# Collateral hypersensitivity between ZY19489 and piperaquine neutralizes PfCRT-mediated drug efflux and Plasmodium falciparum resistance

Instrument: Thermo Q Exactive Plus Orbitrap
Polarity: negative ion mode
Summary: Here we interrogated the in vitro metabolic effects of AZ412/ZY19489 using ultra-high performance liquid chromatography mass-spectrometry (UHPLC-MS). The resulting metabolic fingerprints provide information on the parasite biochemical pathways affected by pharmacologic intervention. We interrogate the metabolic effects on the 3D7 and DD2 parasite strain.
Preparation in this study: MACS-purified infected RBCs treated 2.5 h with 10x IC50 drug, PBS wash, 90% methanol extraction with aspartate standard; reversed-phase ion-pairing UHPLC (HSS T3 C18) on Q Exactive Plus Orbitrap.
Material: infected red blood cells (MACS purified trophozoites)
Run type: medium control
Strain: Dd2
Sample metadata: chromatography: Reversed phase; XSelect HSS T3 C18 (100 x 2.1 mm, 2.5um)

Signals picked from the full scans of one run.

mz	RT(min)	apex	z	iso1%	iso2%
527.479	19.66	8.1e4	-	-	-
320.224	19.67	6.0e5	1	24	-
662.585	19.67	3.9e5	1	49	-
358.224	19.67	3.6e5	-	-	-
384.195	19.67	3.0e5	1	23	35
703.539	19.67	2.7e5	1	53	-
338.234	19.67	2.6e5	-	-	-
336.291	19.67	2.4e5	1	22	-
568.433	19.67	1.1e5	-	-	-
377.208	19.67	1.0e5	-	-	-
425.230	19.67	8.6e4	-	-	-
467.186	19.67	8.0e4	-	-	-
368.275	19.67	7.0e4	-	-	-
260.187	19.68	2.7e5	-	-	-
331.216	19.68	8.7e4	-	-	-
257.176	19.68	7.6e4	-	-	-
304.169	19.68	6.5e4	-	-	-
441.406	19.68	1.1e5	-	-	-
374.217	19.68	7.4e4	-	-	-
443.386	19.68	6.4e4	-	-	-
260.166	19.68	6.2e4	-	-	-
263.129	19.69	5.8e5	1	19	-
262.181	19.69	2.9e5	-	-	-
263.213	19.69	2.2e5	-	-	-
304.192	19.69	1.3e5	-	-	-
415.282	19.69	1.3e5	-	-	-
411.251	19.69	1.0e5	-	-	-
409.307	19.69	8.1e4	-	-	-
316.192	19.69	7.5e4	-	-	-
323.235	19.70	3.0e5	1	20	-
359.212	19.70	1.5e5	-	-	-
636.533	19.70	1.3e5	-	-	-
250.153	19.70	9.8e4	-	-	-
395.256	19.71	1.7e5	-	-	-
339.266	19.71	1.4e5	-	-	-
404.227	19.71	1.3e5	-	-	-
608.429	19.71	1.1e5	-	-	-
437.266	19.71	8.7e4	-	-	-
578.418	19.71	8.0e4	-	-	-
366.248	19.71	7.3e4	-	-	-
